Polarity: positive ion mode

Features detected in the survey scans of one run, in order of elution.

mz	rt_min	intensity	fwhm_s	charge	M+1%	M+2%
271.616	7.22	5.2e3	5	-	-	-
479.242	7.22	5.2e3	5	-	-	-
253.655	7.22	2.2e4	3	2	24	-
478.320	7.22	1.3e4	3	2	35	-
265.166	7.22	1.2e4	4	2	49	-
261.643	7.22	1.2e4	5	-	-	-
423.285	7.22	1.2e4	3	-	-	-
477.815	7.22	1.1e4	3	1	39	-
534.302	7.22	1.1e4	4	-	-	-
425.300	7.22	7.4e3	3	-	-	-
736.935	7.22	6.7e3	3	2	95	-
388.391	7.22	6.1e3	4	1	30	-
565.265	7.22	5.7e3	8	-	-	-
563.272	7.22	4.7e3	5	-	-	-
488.538	7.23	4.1e4	3	-	-	-
931.647	7.23	3.9e4	3	1	43	-
522.248	7.23	3.8e4	4	1	27	42
468.000	7.23	3.6e4	2	-	-	-
466.942	7.23	3.3e4	3	-	-	-
392.292	7.23	2.7e4	3	1	20	-
469.116	7.23	2.7e4	2	-	-	-
477.314	7.23	2.4e4	3	2	45	-
253.652	7.23	2.2e4	3	2	25	-
450.331	7.23	2.2e4	3	1	20	-
484.251	7.23	2.0e4	4	-	-	-
953.617	7.23	1.3e4	3	1	57	37
470.695	7.23	1.2e4	1	-	-	-
463.255	7.23	1.1e4	5	-	-	-
975.608	7.23	1.0e4	3	1	48	-
716.591	7.23	1.0e4	3	1	61	-
282.143	7.23	1.0e4	3	-	-	-
926.554	7.23	8.0e3	3	1	42	30
504.780	7.23	7.0e3	3	1	32	-
706.588	7.23	6.5e3	14	-	-	-
991.575	7.23	5.7e3	3	-	-	-
908.544	7.23	5.2e3	3	1	69	49
604.204	7.23	4.5e3	5	-	-	-
471.832	7.24	1.3e4	3	-	-	-
987.569	7.24	1.1e4	3	1	54	65
561.251	7.24	4.7e3	4	-	-	-
283.137	7.24	7.6e3	6	-	-	-
274.171	7.24	7.4e3	3	-	-	-
508.607	7.25	6.4e3	2	-	-	-
510.622	7.25	1.2e4	2	-	-	-
273.663	7.25	8.5e3	4	-	-	-
507.332	7.25	8.0e3	3	2	55	-
473.295	7.25	7.0e3	3	-	-	-
441.780	7.25	6.9e3	3	2	58	-
528.319	7.25	6.0e3	12	-	-	-
379.284	7.26	2.8e4	3	1	22	-
341.305	7.26	2.6e4	13	-	-	-
274.673	7.26	1.6e4	3	2	30	-
209.121	7.26	9.9e3	3	2	25	-
473.303	7.26	6.7e3	3	-	-	-
456.793	7.26	6.5e3	2	-	-	-
287.236	7.26	5.8e3	3	-	-	-
401.266	7.26	1.4e4	3	1	21	-
282.635	7.27	1.9e4	7	-	-	-
478.387	7.27	9.8e3	2	1	28	-
445.120	7.27	7.6e3	3	1	36	-
282.277	7.27	6.2e3	3	1	25	-
485.112	7.27	2.1e4	3	1	34	25
496.339	7.27	1.4e4	4	1	23	-
560.371	7.27	9.3e3	4	1	32	-
354.297	7.27	5.6e3	3	-	-	-
342.306	7.27	5.5e3	12	-	-	-
104.106	7.28	2.0e4	6	-	-	-
538.386	7.29	1.5e4	4	1	24	-
317.177	7.29	1.0e4	6	1	23	-
335.151	7.29	6.4e3	7	-	-	-
197.172	7.29	1.8e4	60	-	-	-
317.182	7.29	9.2e3	5	1	26	-
706.443	7.29	8.2e3	3	1	42	-
598.383	7.30	7.9e3	3	1	31	-
427.307	7.30	5.4e3	4	-	-	-
265.650	7.31	1.4e4	4	2	29	-
751.411	7.31	9.2e3	2	-	-	-
508.303	7.31	1.9e4	7	-	-	-
487.249	7.31	7.0e3	3	-	-	-
492.572	7.32	2.3e4	3	-	-	-
530.294	7.32	7.1e3	3	1	25	-
320.330	7.32	5.9e3	4	1	27	-
450.301	7.32	5.9e3	2	1	24	-
340.393	7.32	5.9e3	4	-	-	-
377.265	7.33	3.4e4	3	1	20	-
508.433	7.33	6.9e3	3	1	34	-
263.237	7.33	3.4e4	3	1	18	-
337.274	7.33	3.3e4	3	1	19	-
197.121	7.33	3.0e4	2	2	19	-
439.235	7.33	2.0e4	3	1	22	-
355.284	7.33	1.8e4	3	1	27	-
245.227	7.33	1.7e4	3	1	21	-
534.387	7.33	1.0e4	2	-	-	-
319.194	7.33	7.0e3	3	1	16	-
189.130	7.33	4.7e3	2	2	33	-
536.408	7.34	1.9e4	3	-	-	-
558.387	7.34	4.6e3	4	-	-	-
229.142	7.35	5.6e3	4	-	-	-
437.194	7.35	4.6e3	14	1	27	-
744.569	7.36	5.4e3	8	-	-	-
134.117	7.36	5.4e3	18	-	-	-
344.261	7.36	4.6e3	4	-	-	-
326.305	7.37	1.6e4	4	1	21	-
399.769	7.37	4.6e3	15	-	-	-
361.235	7.39	1.5e4	18	1	24	-
552.330	7.39	5.2e3	14	-	-	-
549.296	7.39	5.1e3	7	-	-	-
217.104	7.40	7.8e3	19	-	-	-
305.246	7.40	5.1e3	3	1	23	-
185.114	7.40	6.1e3	20	-	-	-
496.339	7.41	3.5e4	3	1	21	-
735.416	7.41	1.4e4	2	1	39	-
478.328	7.41	7.4e3	10	1	23	-
143.959	7.41	7.1e3	19	-	-	-
736.414	7.41	5.8e3	2	-	-	-
371.765	7.41	4.5e3	25	-	-	-
184.985	7.42	8.9e3	18	-	-	-
470.421	7.42	7.0e3	3	-	-	-
518.323	7.42	6.4e3	3	1	31	-
493.342	7.42	3.7e4	2	-	-	-
514.326	7.43	2.6e4	4	-	-	-
494.353	7.43	1.1e4	3	1	19	-
515.338	7.43	6.5e3	3	-	-	-
546.486	7.44	5.5e3	16	1	40	-
354.283	7.44	5.3e3	6	-	-	-
536.403	7.46	9.2e3	2	-	-	-
766.565	7.46	4.8e3	4	-	-	-
351.217	7.46	1.9e4	3	1	32	15
293.225	7.46	9.6e3	3	1	25	-
536.409	7.46	9.3e3	4	-	-	-
435.182	7.46	8.2e3	3	1	28	-
383.165	7.46	6.7e3	2	1	29	-
329.576	7.46	4.7e3	2	-	-	-
540.343	7.47	1.0e4	3	1	22	-
383.278	7.47	4.6e3	9	-	-	-
480.346	7.48	3.8e4	4	1	21	-
522.353	7.48	8.1e3	4	1	25	-
502.325	7.48	7.7e3	5	-	-	-
768.572	7.48	6.5e3	5	-	-	-
833.585	7.48	4.7e3	20	-	-	-
562.423	7.49	9.4e3	4	1	35	-
422.376	7.50	1.0e4	3	1	33	-
564.402	7.50	9.5e3	3	1	26	-
679.413	7.50	7.6e3	3	1	39	-
491.275	7.50	7.2e3	3	-	-	-
428.336	7.50	6.2e3	19	-	-	-
472.360	7.50	5.6e3	10	-	-	-
142.984	7.50	5.2e3	5	-	-	-
310.310	7.51	8.4e3	6	-	-	-
151.033	7.51	6.7e3	2	-	-	-
343.287	7.51	1.3e4	17	-	-	-
256.263	7.52	2.2e4	5	1	16	-
149.082	7.52	5.1e3	18	-	-	-
125.081	7.53	9.4e3	4	-	-	-
403.281	7.53	8.0e3	2	-	-	-
378.295	7.53	5.8e3	5	-	-	-
133.063	7.53	4.6e3	37	-	-	-
381.298	7.54	1.2e4	3	-	-	-
219.210	7.54	1.9e4	3	1	16	-
352.178	7.54	1.9e4	2	1	22	38
311.151	7.54	1.7e4	3	1	23	39
255.232	7.54	8.5e3	3	-	-	-
334.204	7.54	7.6e3	3	-	-	-
318.225	7.54	7.1e3	3	-	-	-
293.177	7.55	6.0e3	2	-	-	-
735.670	7.56	2.4e4	3	-	-	-
742.775	7.56	2.0e4	2	-	-	-
796.548	7.56	1.2e4	2	1	41	-
754.356	7.56	5.0e3	2	-	-	-
714.737	7.56	4.2e4	2	1	13	-
473.416	7.56	3.5e4	2	-	-	-
721.218	7.56	3.2e4	1	-	-	-
377.185	7.56	2.5e4	2	2	43	-
159.076	7.56	2.5e4	2	1	8	-
325.138	7.56	1.4e4	2	-	-	-
753.360	7.56	1.4e4	3	1	43	43
804.400	7.56	1.4e4	3	1	40	-
378.184	7.56	1.2e4	3	2	38	-
529.253	7.56	1.1e4	3	1	27	-
360.208	7.56	9.8e3	2	2	63	-
703.449	7.56	6.0e3	3	-	-	-
585.316	7.56	5.9e3	3	-	-	-
714.950	7.56	5.7e3	1	-	-	-
490.218	7.56	4.9e3	3	-	-	-
563.264	7.58	1.3e4	5	-	-	-
594.484	7.58	6.1e3	8	1	29	-
259.166	7.58	3.1e4	3	-	-	-
717.679	7.58	1.9e4	2	-	-	-
669.416	7.58	1.8e4	5	1	38	10
203.178	7.58	7.8e3	3	-	-	-
223.170	7.58	7.6e3	3	-	-	-
757.374	7.58	6.5e3	3	1	42	-
171.116	7.58	6.0e3	2	-	-	-
850.555	7.58	5.7e3	3	-	-	-
733.380	7.59	3.9e4	2	1	40	-
259.170	7.59	2.9e4	2	-	-	-
235.169	7.59	2.9e4	3	-	-	-
327.216	7.59	2.7e4	3	1	32	17
359.166	7.59	1.8e4	3	-	-	-
207.136	7.59	1.7e4	3	1	11	-
